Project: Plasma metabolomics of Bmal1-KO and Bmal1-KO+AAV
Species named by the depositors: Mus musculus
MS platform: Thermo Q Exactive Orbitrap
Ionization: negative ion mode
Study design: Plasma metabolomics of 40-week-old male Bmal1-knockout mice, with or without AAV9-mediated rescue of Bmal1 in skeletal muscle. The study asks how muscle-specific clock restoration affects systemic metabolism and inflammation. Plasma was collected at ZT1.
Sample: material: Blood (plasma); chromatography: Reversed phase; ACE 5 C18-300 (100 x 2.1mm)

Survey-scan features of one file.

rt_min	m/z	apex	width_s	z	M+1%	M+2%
9.38	197.082	1.3e5	3	1	11	-
9.40	324.000	3.6e5	3	1	18	9
9.40	203.129	2.5e5	2	1	11	-
9.40	232.022	2.4e5	3	1	11	-
9.41	336.142	3.4e5	2	1	17	2
9.41	928.477	1.3e5	3	1	57	17
9.41	276.048	1.0e5	2	1	11	-
9.41	313.080	4.1e5	2	1	14	-
9.41	193.050	3.7e5	3	1	13	-
9.41	121.065	3.3e5	2	1	9	-
9.41	402.170	1.4e5	2	1	19	-
9.42	595.202	3.1e5	2	1	30	8
9.42	433.072	2.2e5	3	1	18	-
9.42	175.024	2.1e5	2	1	7	-
9.42	113.024	2.0e5	4	1	7	-
9.42	617.184	1.2e5	2	1	42	-
9.42	196.098	1.3e5	3	1	11	-
9.42	355.056	1.2e5	3	1	16	-
9.43	387.166	1.1e5	3	1	23	-
9.43	119.050	2.7e5	3	1	8	-
9.43	319.130	1.9e5	3	1	20	-
9.43	75.008	1.4e5	8	-	-	-
9.43	243.123	1.0e5	12	-	-	-
9.43	266.994	2.3e5	3	1	11	-
9.44	273.170	6.9e5	3	1	15	-
9.44	385.186	1.6e5	3	1	26	-
9.44	237.040	1.3e5	3	1	14	-
9.44	173.118	1.2e5	3	-	-	-
9.44	185.118	1.0e5	3	1	10	-
9.45	277.066	1.7e5	3	-	-	-
9.45	125.097	1.0e5	3	1	6	-
9.45	198.113	1.1e5	3	1	7	-
9.46	347.124	3.4e5	3	1	19	5
9.46	340.041	2.5e5	2	1	14	-
9.46	262.025	1.5e5	2	1	13	31
9.46	431.121	1.4e5	2	1	24	-
9.46	316.079	1.2e5	2	1	16	-
9.46	409.140	1.2e5	2	1	27	-
9.47	275.104	5.2e5	3	1	16	-
9.47	259.027	1.0e5	4	-	-	-
9.47	267.090	1.5e5	3	1	11	-
9.48	355.972	1.2e5	3	1	20	15
9.50	383.170	2.3e5	3	1	23	-
9.50	159.102	2.8e5	16	1	9	-
9.51	254.101	1.0e5	3	1	12	-
9.52	145.087	6.4e5	6	1	7	-
9.52	275.095	1.6e5	3	1	15	5
9.52	231.123	1.0e5	3	1	12	-
9.53	198.113	1.4e5	2	1	12	-
9.54	165.055	1.6e5	3	1	9	-
9.54	218.121	2.2e5	2	1	13	-
9.55	363.017	1.6e5	3	1	18	-
9.55	330.980	2.6e5	3	1	13	-
9.55	200.724	1.1e5	1	-	-	-
9.56	336.997	6.2e5	3	1	13	5
9.56	258.981	2.3e5	4	-	-	-
9.56	403.051	2.3e5	2	1	19	8
9.56	448.110	3.1e5	2	1	20	12
9.56	280.979	1.5e5	2	-	-	-
9.56	619.147	1.2e5	2	-	-	-
9.56	441.008	1.2e5	2	-	-	-
9.56	79.956	6.8e5	2	-	-	-
9.56	285.999	2.2e5	4	-	-	-
9.57	485.106	2.6e5	3	1	27	-
9.57	313.036	2.1e5	5	-	-	-
9.57	641.130	1.1e5	2	-	-	-
9.57	201.316	2.2e5	2	-	-	-
9.57	200.722	1.6e5	1	-	-	-
9.57	197.081	1.6e5	3	-	-	-
9.57	90.027	1.3e5	22	-	-	-
9.58	335.023	2.0e5	3	1	18	-
9.58	299.005	2.4e5	3	1	15	6
9.58	227.129	1.3e5	3	1	17	-
9.59	956.483	4.2e5	3	1	49	15
9.59	428.077	2.4e5	2	1	22	-
9.60	340.041	2.1e5	3	1	16	-
9.60	409.140	1.7e5	2	1	31	-
9.60	262.025	1.2e5	3	1	12	36
9.60	185.118	1.1e5	4	-	-	-
9.61	263.128	2.4e5	3	1	18	-
9.63	245.139	1.1e5	4	1	15	-
9.64	157.011	4.3e5	34	-	-	-
9.64	237.124	5.0e5	3	1	12	-
9.64	178.051	1.3e5	3	-	-	-
9.65	319.121	3.3e5	3	1	15	3
9.65	245.093	2.3e5	3	1	16	-
9.66	173.082	1.6e5	5	1	9	-
9.67	214.144	1.8e5	3	1	14	-
9.67	243.077	1.4e5	3	1	14	-
9.69	158.978	4.1e5	87	-	-	-
9.69	780.360	1.5e5	3	1	40	16
9.70	273.170	1.5e5	3	1	17	-
9.71	261.113	1.9e5	3	1	17	-
9.71	271.155	1.3e5	3	1	17	-
9.72	395.243	2.5e5	3	1	25	4
9.73	275.095	5.3e5	3	1	15	4
9.73	227.092	1.5e5	4	1	14	-
9.73	186.113	3.3e5	3	1	11	-
9.73	189.113	2.4e5	4	1	9	-
9.73	160.040	2.3e5	3	-	-	-
9.73	236.096	1.4e5	3	1	9	-
9.74	512.268	4.3e5	3	1	30	9
9.74	301.111	1.5e5	3	1	19	5
9.75	182.988	1.0e5	3	-	-	-
9.75	155.108	1.6e5	3	1	12	-
9.76	371.080	1.1e5	3	1	17	-
9.77	185.118	1.8e5	4	1	12	-
9.77	263.005	2.0e5	3	1	10	12
9.77	157.087	2.0e5	9	-	-	-
9.77	173.118	1.5e5	4	1	10	-
9.77	203.032	1.0e5	3	1	11	-
9.77	335.171	1.0e5	3	1	15	-
9.78	221.079	1.6e5	5	1	12	-
9.79	189.017	2.9e5	3	1	9	-
9.79	243.123	1.8e5	3	1	15	-
9.79	121.029	5.1e5	6	1	7	-
9.80	266.139	1.1e5	3	1	12	-
9.81	337.038	3.3e5	3	1	17	4
9.82	266.100	4.8e5	3	1	11	-
9.82	102.956	3.0e5	17	-	-	-
9.82	273.170	2.0e5	3	1	16	-
9.83	170.871	3.7e5	1	-	-	-
9.83	180.899	3.6e5	1	-	-	-
9.83	164.836	2.6e5	1	-	-	-
9.83	172.868	2.5e5	1	-	-	-
9.83	126.881	2.5e5	2	-	-	-
9.83	215.032	2.0e5	2	-	-	-
9.83	136.910	1.8e5	2	-	-	-
9.83	128.878	1.6e5	1	-	-	-
9.83	225.061	1.6e5	6	1	7	-
9.83	231.931	1.5e5	4	1	11	-
9.83	102.948	1.3e5	1	-	-	-
9.83	182.896	1.1e5	2	-	-	-
9.83	258.915	1.0e5	3	-	-	-
9.84	473.145	2.1e5	3	1	29	6
9.85	417.118	1.1e5	3	1	22	-
9.85	498.289	1.1e5	3	1	36	9
9.87	512.268	3.1e5	2	1	31	8
9.88	190.928	5.7e5	1	-	-	-
9.88	146.938	5.3e5	1	-	-	-
9.88	272.096	2.9e5	3	1	15	-
9.89	180.973	3.8e5	35	1	4	-
9.91	343.025	3.5e5	3	1	19	4
9.91	457.018	2.0e5	3	1	21	-
9.91	379.002	1.5e5	3	1	17	36
9.91	406.021	1.4e5	3	1	18	-
9.91	665.075	1.2e5	2	1	39	17
9.91	433.056	1.1e5	3	1	24	-
9.91	266.100	4.5e5	3	1	13	-
9.92	227.090	7.5e5	3	1	10	-
9.92	207.069	2.4e5	3	1	14	-
9.92	229.144	1.1e5	6	-	-	-
9.92	295.077	1.1e5	3	1	10	-
9.92	190.928	7.2e5	1	-	-	-
9.92	146.938	6.8e5	1	-	-	-
9.92	170.871	1.2e5	1	-	-	-
9.93	171.102	3.3e5	17	-	-	-
9.94	301.111	1.0e5	6	1	17	-
9.95	190.928	5.4e5	1	-	-	-
9.95	146.938	5.0e5	1	-	-	-
9.96	273.170	3.7e5	4	-	-	-
9.96	155.071	1.0e5	7	1	13	-
9.97	223.095	2.1e5	4	1	12	-
9.97	259.097	3.2e5	3	1	18	-
9.98	269.175	2.8e5	3	1	18	-
9.98	242.139	1.9e5	3	1	16	-
9.99	257.175	2.0e5	3	1	16	-
10.01	279.090	1.8e5	3	1	17	-
10.02	146.938	4.0e5	4	-	-	-
10.02	303.144	6.8e5	3	1	16	2
10.02	242.943	1.5e5	85	1	5	-
10.03	786.912	1.5e5	3	2	83	-
10.04	229.144	3.6e5	3	1	14	-
10.04	288.091	1.2e5	3	1	15	-
10.05	190.928	4.2e5	5	-	-	-
10.05	185.118	2.1e5	4	1	13	-
10.06	223.095	2.5e5	3	1	12	-
10.06	275.005	1.8e5	3	1	11	9
10.06	325.108	1.2e5	3	-	-	-
10.07	225.113	1.9e5	3	1	13	-
10.07	736.388	1.3e5	3	2	91	-
10.08	174.056	1.9e5	3	1	12	-
10.08	187.134	2.7e5	3	1	11	-
10.09	415.197	1.5e5	3	1	22	-
10.10	498.289	4.2e5	3	1	30	8
10.10	231.160	1.4e5	3	1	12	-
10.11	248.960	2.5e5	35	-	-	-
10.12	229.061	2.7e5	3	1	12	-
10.12	316.947	1.2e5	16	-	-	-
10.13	185.081	1.3e5	4	1	13	-
10.14	377.069	7.9e5	3	1	21	4
10.14	213.113	2.7e5	3	1	11	-
10.14	198.113	1.1e5	4	-	-	-
10.14	349.002	2.6e5	3	1	19	3
10.15	151.040	1.3e5	4	1	8	-
10.16	230.057	5.8e5	2	1	11	-
10.16	290.143	1.1e5	3	1	15	-
10.16	373.150	1.0e5	3	1	19	-
10.16	347.124	6.8e5	4	1	19	-
10.16	226.027	3.1e5	3	-	-	-
